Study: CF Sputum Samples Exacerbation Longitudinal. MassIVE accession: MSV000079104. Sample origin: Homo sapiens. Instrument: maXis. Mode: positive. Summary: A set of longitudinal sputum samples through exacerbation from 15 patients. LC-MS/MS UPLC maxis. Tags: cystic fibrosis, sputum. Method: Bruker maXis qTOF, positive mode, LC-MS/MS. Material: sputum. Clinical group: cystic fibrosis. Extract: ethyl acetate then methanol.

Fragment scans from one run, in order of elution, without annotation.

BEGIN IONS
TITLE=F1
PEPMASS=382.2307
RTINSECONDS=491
90.9828 145
107.9707 187
117.0052 106
139.1144 114
149.1310 135
186.2175 127
207.0975 132
209.1619 122
216.9175 109
223.0869 145
233.1094 158
235.1417 125
274.0454 164
279.2257 143
280.2276 148
281.2180 109
285.1733 127
295.1967 612
296.2059 130
297.2136 150
313.2094 807
314.2121 319
317.2005 158
317.2360 114
331.2192 999
332.2224 140
333.2098 125
333.2517 109
334.2460 143
337.1668 112
337.2216 104
338.2164 150
349.2259 249
350.2200 127
360.2555 119
361.2600 114
END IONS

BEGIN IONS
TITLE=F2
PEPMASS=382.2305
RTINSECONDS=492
109.1007 386
123.1195 293
125.0037 279
154.9418 274
177.0531 209
180.9619 218
188.0689 167
203.1044 205
223.0988 283
232.0665 172
232.8584 186
235.0960 228
254.9646 200
267.1834 335
269.1454 205
271.1636 190
277.1544 195
295.1998 971
296.2059 223
301.1259 232
301.2088 200
307.9923 181
311.2034 237
313.2060 753
314.2210 195
319.1886 214
331.2175 999
332.2224 720
333.2679 270
334.8648 237
336.2283 270
341.2280 200
343.0945 200
343.2014 293
343.2419 167
349.2300 260
END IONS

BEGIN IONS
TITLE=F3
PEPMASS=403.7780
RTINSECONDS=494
96.0869 311
109.1027 306
167.0455 289
179.0768 284
184.0760 917
198.9648 339
240.0993 339
258.0436 235
265.1508 437
295.1893 328
297.2017 355
302.2097 371
313.2023 284
315.2469 295
319.1886 240
323.2549 300
331.2193 480
332.2260 279
333.2280 273
335.2036 246
337.1778 289
337.2248 284
339.0734 279
341.2097 246
341.3052 273
343.2033 999
344.1754 279
344.2013 273
345.2137 306
349.2337 300
357.2417 262
361.2380 284
362.2148 349
363.2517 251
371.2418 240
END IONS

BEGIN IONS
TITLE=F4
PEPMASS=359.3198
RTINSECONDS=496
71.9914 223
91.0569 156
95.0870 691
96.0888 152
97.1119 234
103.0774 271
105.0724 215
107.1018 200
109.1029 999
110.1065 401
111.0802 212
111.1185 249
113.0015 156
117.0913 249
123.1162 368
127.1444 186
135.1248 215
139.1074 186
153.1312 175
177.0610 215
179.1780 149
181.1574 208
210.1272 137
215.2062 163
221.2063 230
249.2617 234
253.1121 238
270.8688 178
272.9066 156
273.1007 204
295.2082 252
309.1774 171
314.3395 175
323.2370 178
339.2246 371
341.2344 316
END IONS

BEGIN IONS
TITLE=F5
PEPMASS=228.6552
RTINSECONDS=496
112.9930 346
121.1049 496
123.0775 368
131.0049 804
134.9629 390
137.0541 661
139.8360 240
149.0142 999
151.0108 368
155.0409 308
168.0322 315
178.9676 240
190.0473 285
195.0680 263
201.9460 360
213.0802 338
227.0610 188
227.1329 315
END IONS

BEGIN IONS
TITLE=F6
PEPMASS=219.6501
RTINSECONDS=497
95.0848 263
98.9764 547
99.9785 242
103.0281 315
112.9909 300
124.1218 216
130.9152 195
131.0013 999
132.0105 231
132.0768 263
149.0144 631
173.9604 163
202.9343 210
END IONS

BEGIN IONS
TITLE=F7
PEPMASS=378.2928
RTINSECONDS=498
101.0580 379
112.0275 984
149.0161 469
177.0134 469
185.0163 356
189.0089 303
189.9568 303
195.0652 318
223.0465 598
237.0714 340
237.2430 409
240.9173 371
242.9293 431
243.9447 424
247.8959 431
262.9227 379
273.1434 394
295.2031 303
301.1431 333
308.9081 325
310.8875 386
313.2114 333
321.2073 726
322.2144 303
325.7070 492
335.0396 379
337.1741 424
339.2256 818
339.3410 379
341.2417 999
344.2419 371
357.2308 575
359.2376 356
360.2387 318
361.8534 507
376.3341 462
END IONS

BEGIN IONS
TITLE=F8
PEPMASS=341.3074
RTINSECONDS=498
91.0512 159
95.0848 243
132.0013 199
136.1098 188
139.0464 136
153.0253 199
171.0329 229
184.0755 192
195.1013 170
201.0871 173
202.9626 177
209.0813 173
213.0744 85
218.8888 147
223.0988 221
226.9050 199
227.1030 232
229.1138 162
241.1150 144
244.1157 81
245.1149 225
251.1339 177
252.9190 140
272.1378 184
283.2475 177
295.2014 199
301.1638 48
302.1767 217
321.2214 464
322.2216 147
322.2538 159
323.2227 192
324.2217 170
324.3284 217
327.2209 214
339.2255 999
END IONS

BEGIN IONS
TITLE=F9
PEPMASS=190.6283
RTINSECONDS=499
116.9148 716
136.9632 681
149.1204 999
150.1170 424
151.1306 407
175.1278 433
END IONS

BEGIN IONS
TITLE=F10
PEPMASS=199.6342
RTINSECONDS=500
69.0633 542
112.9930 827
120.9539 336
122.9539 241
131.0063 560
140.9585 370
149.0096 482
153.0253 405
156.9599 370
157.9538 362
158.9707 431
159.9536 525
169.0812 474
169.9519 362
171.0824 431
174.9777 594
176.9791 999
184.0998 327
END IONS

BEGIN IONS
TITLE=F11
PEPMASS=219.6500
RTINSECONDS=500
95.0809 81
98.9758 312
99.9765 97
100.9919 138
102.9676 101
112.9915 292
116.9880 95
125.0170 103
131.0026 999
132.0082 233
134.9952 95
137.1333 91
143.9419 109
148.9075 65
148.9853 83
149.0136 247
156.0561 69
166.9710 79
167.0242 140
181.9807 75
195.0735 101
214.0836 109
214.1069 43
218.1210 69
END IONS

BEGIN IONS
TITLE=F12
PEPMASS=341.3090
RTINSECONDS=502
91.0531 255
95.0871 999
95.8568 156
98.1009 404
99.0790 376
103.0787 361
107.0915 482
109.1023 340
109.9671 149
111.0152 99
115.0757 347
123.1185 468
125.0949 446
129.0546 198
129.1269 390
131.0017 376
135.0045 383
135.1194 617
137.1310 262
151.1478 290
153.1238 340
214.1098 439
247.2414 149
310.1195 347
323.2298 50
326.1921 298
339.1944 142
341.3070 312
END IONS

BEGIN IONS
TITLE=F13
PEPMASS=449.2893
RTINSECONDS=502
137.0215 368
163.0239 390
226.0754 255
237.1511 406
255.1044 195
261.1411 285
307.3046 368
327.2281 428
329.2385 376
333.2825 278
350.2349 406
360.2538 376
361.2555 315
363.2384 225
363.3238 188
364.1019 150
364.2500 270
368.8452 158
375.3176 233
381.3014 999
381.3953 128
382.2898 338
384.2067 248
386.8444 195
422.1844 128
431.3609 203
447.2826 255
447.3584 315
END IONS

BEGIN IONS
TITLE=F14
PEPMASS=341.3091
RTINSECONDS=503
95.0906 507
109.1040 999
110.1028 309
111.0425 357
117.1107 444
118.0971 420
121.1028 333
123.1239 357
124.1174 206
140.9703 278
149.1371 460
181.1574 468
191.1739 452
231.0610 262
261.1476 365
285.2809 666
341.3084 619
END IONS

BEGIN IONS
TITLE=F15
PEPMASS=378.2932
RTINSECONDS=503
94.0146 62
109.1002 56
112.0283 518
113.0290 96
118.9985 71
123.1192 56
131.0026 125
149.0117 304
155.1846 54
187.0822 55
191.0693 66
207.2150 67
208.1391 114
217.1493 62
223.0508 744
226.1487 63
231.9755 68
245.1598 999
245.7541 57
246.1596 114
254.1671 223
267.2720 69
268.2808 71
279.2158 55
285.2797 88
293.1362 71
305.1001 62
323.2288 465
324.2361 67
341.2391 426
341.3087 470
342.2509 91
342.3115 55
359.2484 295
360.2520 57
378.2921 345
END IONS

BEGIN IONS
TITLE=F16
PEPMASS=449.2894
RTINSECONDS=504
112.9909 107
137.0168 137
175.0357 131
223.0691 33
243.9385 98
253.1089 119
283.1135 164
287.0012 158
293.1021 86
305.1349 128
321.2078 86
322.2180 158
329.2425 238
329.2762 166
330.2478 146
341.2369 146
344.1976 143
345.2433 196
349.2151 113
358.2772 95
359.2535 101
363.2442 56
369.2887 196
378.2497 208
381.3040 999
382.2930 98
382.3051 155
382.3139 250
383.3061 125
384.7335 83
393.2156 166
397.7671 56
405.1802 98
405.8294 54
431.1707 170
447.2700 62
END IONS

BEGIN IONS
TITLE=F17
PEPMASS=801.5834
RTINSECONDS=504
169.0709 34
176.9948 31
184.0741 604
185.0801 139
323.2240 59
324.2402 39
341.2353 117
342.2471 36
359.2458 64
369.3614 31
381.2995 43
397.2658 127
398.2679 53
415.2760 258
416.2829 71
441.3015 39
442.3030 40
443.2717 999
444.2776 221
445.2719 93
447.2713 38
460.4984 32
461.2802 186
462.2849 40
489.3088 56
490.3192 32
517.3026 31
663.5423 62
664.5515 32
681.5412 107
682.5344 71
684.5453 30
755.5855 39
756.5527 39
797.6359 38
798.5037 30
END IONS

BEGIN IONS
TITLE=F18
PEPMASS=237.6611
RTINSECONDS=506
95.0889 507
109.1047 350
112.9898 450
118.8921 407
123.1128 300
125.0962 485
131.0029 999
132.0059 300
134.9420 357
149.0152 649
151.1551 371
163.1535 350
167.0224 264
168.1147 307
177.1617 300
181.1628 350
191.9424 414
199.9176 278
211.1584 478
END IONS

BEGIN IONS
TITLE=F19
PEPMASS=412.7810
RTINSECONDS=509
140.9632 351
155.0136 324
162.9426 351
163.0239 441
165.0197 344
184.0755 324
224.0600 427
269.1160 317
279.2224 400
293.1873 331
311.1788 344
312.7959 331
313.2184 482
321.2095 999
324.2002 317
331.2258 317
337.2070 331
338.2164 324
339.1650 303
339.2224 861
340.2271 317
342.2692 324
343.2027 324
353.2471 427
358.2508 448
359.2528 317
359.8724 413
366.2469 372
384.2925 393
394.3688 344
396.4306 303
409.1478 331
410.8645 372
END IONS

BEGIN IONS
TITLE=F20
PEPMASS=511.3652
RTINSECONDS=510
165.0861 183
166.9632 104
197.0800 117
198.9901 44
213.9322 232
236.9304 123
262.9356 213
264.2636 136
265.1281 52
284.1559 117
291.0070 166
295.1569 164
298.8956 85
301.9034 52
304.9472 98
310.2246 142
339.2310 98
340.2435 126
347.2505 131
351.2636 106
356.8922 87
362.8650 106
363.3011 109
398.2158 139
419.2452 120
425.0763 93
433.2023 123
441.8317 164
447.2700 96
449.8411 109
450.8590 117
465.2469 76
466.2476 98
467.2623 128
478.3374 115
511.3653 999
END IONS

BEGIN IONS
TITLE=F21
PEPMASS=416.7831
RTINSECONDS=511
142.9574 215
184.0754 237
194.0658 250
225.2084 254
227.0670 267
233.1319 224
256.1704 228
303.1808 254
311.1964 349
313.2125 289
319.2099 194
320.9047 190
322.8471 233
324.8778 215
329.2053 220
332.2151 276
334.8612 194
336.8928 211
339.2200 245
343.1923 999
344.2024 211
345.1989 220
347.2319 233
350.8684 241
356.2871 172
357.2382 181
361.2149 413
369.2581 194
371.2226 177
373.2270 233
380.3350 276
396.8270 190
416.7788 215
END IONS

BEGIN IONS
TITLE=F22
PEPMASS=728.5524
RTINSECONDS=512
109.0986 52
111.1138 43
125.1305 88
137.1333 44
146.9828 198
184.0750 999
185.0763 44
263.2487 64
282.2903 49
289.2917 71
307.3116 43
308.3046 50
311.1859 44
324.0354 50
337.2763 357
338.2803 116
339.1394 44
339.2935 118
371.1613 51
390.2863 60
391.3235 45
392.2986 71
393.2950 54
431.2286 44
444.2320 52
542.4946 44
545.4691 81
545.5385 44
563.5439 47
587.5458 74
587.5973 50
588.5374 65
589.5651 51
590.5677 65
641.8373 57
669.4684 106
END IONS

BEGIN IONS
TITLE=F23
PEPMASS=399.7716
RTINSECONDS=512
135.0022 355
158.9960 369
162.9502 355
163.0163 463
194.9374 999
206.0449 275
209.0842 483
222.1812 329
245.1554 396
265.2027 302
269.0898 309
274.8796 268
279.0861 275
281.1746 315
295.2800 329
298.2250 329
299.2948 342
303.1877 302
306.2310 288
310.8945 369
313.2084 268
321.2203 899
330.8852 309
331.2198 919
332.9047 282
339.2219 738
340.2266 329
353.2807 369
357.1517 288
357.2461 463
369.2658 375
374.2619 382
378.7725 362
397.2910 335
397.3267 362
397.4680 335
END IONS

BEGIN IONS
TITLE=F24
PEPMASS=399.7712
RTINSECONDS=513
149.0266 435
149.0922 504
151.0744 524
163.0188 534
166.0631 495
177.1299 455
194.9346 702
212.9524 603
244.0566 554
264.9661 455
272.7850 613
283.2542 475
293.1942 504
294.3232 495
295.1945 495
296.0500 653
312.1872 465
313.2043 870
314.2160 465
319.1921 504
322.2162 594
323.2083 524
331.2105 544
333.2534 485
339.2311 999
340.2215 930
351.1853 445
354.8648 554
357.1534 821
357.2357 475
362.2435 455
363.2176 495
365.2535 485
378.7608 564
383.3261 524
397.3358 574
END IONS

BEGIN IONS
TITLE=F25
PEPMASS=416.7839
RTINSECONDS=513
104.1056 479
131.0928 366
240.0222 357
251.1339 422
276.8927 398
287.6962 617
301.1328 382
305.2357 325
306.9000 536
313.2000 349
314.2160 325
319.2135 341
320.9083 333
321.2043 325
323.2298 414
326.8538 447
329.2057 422
331.2220 447
341.3089 439
342.8881 374
343.1976 999
344.2050 341
359.2585 479
361.2134 796
368.1690 512
368.6847 366
371.1728 447
371.2265 333
399.3007 390
END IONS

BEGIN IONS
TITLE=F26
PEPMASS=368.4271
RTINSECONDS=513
107.0853 124
136.9306 77
138.0554 110
192.9612 87
234.8946 58
280.0011 97
294.2754 77
304.8916 106
324.3221 46
349.1482 122
350.3019 124
359.2686 81
365.1812 35
366.1707 66
368.4258 999
END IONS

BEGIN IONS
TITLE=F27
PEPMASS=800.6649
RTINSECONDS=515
127.0794 85
146.9807 56
158.9634 84
164.0062 64
184.0744 999
185.0789 88
186.0775 57
405.3084 65
441.2797 57
441.3383 65
503.3611 83
548.8392 66
552.8843 55
595.3755 60
605.5551 56
627.5380 70
630.6129 59
638.7955 66
645.6295 59
658.5736 56
708.2888 71
749.5373 61
750.3901 56
755.5274 96
759.5167 68
760.5317 134
769.6041 60
780.5853 59
782.5574 71
790.5697 57
791.5715 61
796.6288 61
797.5857 57
797.6406 55
798.5444 56
798.6422 147
END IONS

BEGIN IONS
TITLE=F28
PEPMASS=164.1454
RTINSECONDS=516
106.0662 372
119.0615 386
120.0814 289
131.0701 351
134.0957 655
135.1052 737
136.1098 331
137.0657 69
144.0780 172
147.0941 441
148.0829 351
148.1157 207
149.1192 338
149.9122 124
150.1316 427
164.1416 999
END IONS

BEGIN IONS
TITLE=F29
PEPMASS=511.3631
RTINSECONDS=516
101.0580 199
125.0037 238
135.0045 117
158.9684 150
201.0646 88
236.9274 199
240.9173 211
259.1221 182
279.2790 120
301.2848 62
302.2009 182
330.8816 111
335.0797 169
336.9293 114
344.8810 120
379.2529 46
382.8776 46
393.2787 111
400.8412 127
401.3395 182
416.8770 98
419.9913 94
420.0362 91
424.2971 130
433.8819 104
433.9938 42
478.3317 150
480.2837 169
509.4070 65
511.3627 999
END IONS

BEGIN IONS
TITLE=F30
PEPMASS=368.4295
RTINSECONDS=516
103.0140 122
139.0088 65
264.2507 105
303.1877 84
359.8007 76
366.0298 80
368.4291 999
END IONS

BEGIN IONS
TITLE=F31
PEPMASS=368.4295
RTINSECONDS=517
125.0014 154
193.0828 128
302.8828 215
368.4272 999
END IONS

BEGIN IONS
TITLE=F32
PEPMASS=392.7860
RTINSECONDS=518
104.1077 401
149.0269 544
154.9418 277
165.0938 428
177.1670 285
181.0262 490
185.0109 464
226.9590 410
258.9331 330
260.1483 517
279.1326 482
281.1746 624
284.8844 303
297.2154 268
313.1973 571
314.2195 401
321.1828 321
321.2140 714
331.2328 535
332.2260 446
336.2064 419
337.2156 999
339.2090 535
341.2464 455
346.9168 357
357.2231 464
362.2662 606
362.4215 473
363.1797 375
371.2533 482
371.7635 401
373.1962 348
373.2769 490
391.2487 473
END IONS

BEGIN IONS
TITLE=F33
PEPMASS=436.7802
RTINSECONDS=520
143.0003 411
158.9935 437
185.0109 487
214.0079 495
219.0154 386
223.9677 579
227.0190 437
235.9909 428
237.2387 470
256.8908 420
259.0196 378
264.2662 386
267.1639 504
279.0628 403
280.1277 504
293.2350 596
295.1945 646
298.8887 487
304.0616 386
306.0812 462
339.2347 437
341.7392 453
344.2161 495
345.2137 378
349.7658 537
356.2496 470
365.1698 520
367.2760 395
369.2275 487
371.2303 395
371.8825 420
406.7672 445
407.7642 495
427.7741 437
427.8299 487
436.7830 999
END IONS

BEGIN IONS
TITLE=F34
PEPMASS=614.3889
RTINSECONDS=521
96.0498 95
97.0315 88
121.1006 91
126.0527 204
138.0554 999
139.0570 153
144.0648 166
145.0519 93
166.0926 138
168.0670 596
169.0772 98
170.0790 85
186.0781 347
187.0767 85
188.0853 91
204.0856 582
205.0906 83
255.1235 124
264.2678 327
265.2805 86
282.2757 118
283.2792 73
300.8911 81
337.9237 103
366.1412 377
367.1528 143
410.4693 80
449.8960 73
502.5034 229
503.5087 86
504.5179 75
520.5136 539
521.5153 339
522.5184 95
612.3060 91
612.6015 73
END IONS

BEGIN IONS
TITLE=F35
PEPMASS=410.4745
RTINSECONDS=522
123.0400 113
140.9632 62
154.9492 75
162.9401 75
163.0112 97
164.0190 111
184.0750 117
186.2202 66
195.9501 88
198.9677 75
214.2554 64
224.9069 95
264.2733 97
281.1379 40
294.8971 62
296.1801 64
300.1562 60
300.8462 91
313.1973 75
320.2277 79
321.2175 135
324.2432 95
335.1781 60
339.2272 153
357.2330 152
358.2282 88
361.2026 71
362.2643 84
379.1909 95
393.2945 46
399.1615 68
410.4761 999
END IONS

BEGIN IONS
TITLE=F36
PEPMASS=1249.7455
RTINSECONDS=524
88.9836 180
104.1036 248
132.1271 37
169.8092 81
184.0782 223
440.3270 223
580.9260 267
760.5866 248
765.5565 174
766.5810 230
768.5936 292
769.6809 223
780.5519 279
782.5772 205
794.5818 273
807.5710 242
817.5898 261
818.5859 174
837.5189 273
874.6855 168
874.8798 99
876.7056 248
880.2626 230
1112.4517 236
1122.9777 329
1147.5737 254
1151.6427 254
1186.4681 211
1224.2275 136
1240.9618 236
1249.7539 999
END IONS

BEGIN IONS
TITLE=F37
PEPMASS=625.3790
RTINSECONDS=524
168.0657 339
180.0902 288
185.0488 322
240.9296 356
264.2719 999
265.2734 717
270.9810 277
273.0448 333
282.2748 587
283.2843 293
286.9473 316
287.2643 339
308.9185 372
342.9028 316
365.1128 310
404.9198 344
416.2230 367
478.1576 288
490.4911 277
498.2615 395
502.5021 502
503.5074 542
504.5024 265
520.5187 869
521.5253 440
535.3369 265
554.3828 277
586.0593 350
609.4579 367
616.3760 344
616.8777 937
616.9439 322
617.3633 412
617.3762 344
618.8981 333
622.0383 350
END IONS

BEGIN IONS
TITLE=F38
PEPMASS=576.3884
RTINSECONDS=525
202.9910 575
244.9747 450
255.1171 575
268.9625 287
303.2258 312
310.1405 787
324.8778 512
329.0270 237
338.8755 625
370.8968 400
371.2341 637
373.0001 850
382.3131 375
392.8605 437
393.8828 625
398.7680 512
433.8611 412
442.1707 450
442.3464 350
460.8059 450
462.3153 887
465.2297 850
466.8623 725
468.8598 375
483.8187 312
485.8126 375
486.8088 262
496.7921 687
522.7078 287
535.3461 650
573.2660 587
573.4900 650
574.4579 362
576.3925 999
END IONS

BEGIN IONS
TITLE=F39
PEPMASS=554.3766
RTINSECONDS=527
105.9290 303
200.9517 242
211.0948 325
212.1602 409
221.2389 83
226.9557 348
257.0567 340
262.9356 295
265.2740 363
284.2666 189
293.2589 439
349.1928 333
352.9292 272
353.2022 295
355.0973 333
361.2026 416
369.2237 204
381.2088 242
402.8400 280
427.3238 394
447.2237 288
448.8624 386
449.1449 45
464.3372 439
478.3230 212
498.4703 257
507.2577 340
509.8653 325
517.3298 363
518.8428 484
521.4572 295
550.8179 250
551.6403 394
552.3604 212
552.6785 129
554.3762 999
END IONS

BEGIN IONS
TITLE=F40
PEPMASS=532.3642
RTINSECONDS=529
119.0875 185
137.0960 202
140.9609 243
158.9609 115
194.9318 289
259.9172 191
262.9246 306
263.1325 347
264.1148 98
266.1012 323
326.8970 283
329.2583 231
330.9214 514
368.3870 81
378.9235 243
394.7918 318
401.3873 69
416.2717 312
416.8891 179
418.9030 167
420.9421 433
430.0103 121
433.3265 323
437.8873 231
444.2530 121
474.7952 300
476.1926 237
491.3157 121
520.8030 191
529.4269 473
530.3799 173
530.4257 289
532.3645 999
END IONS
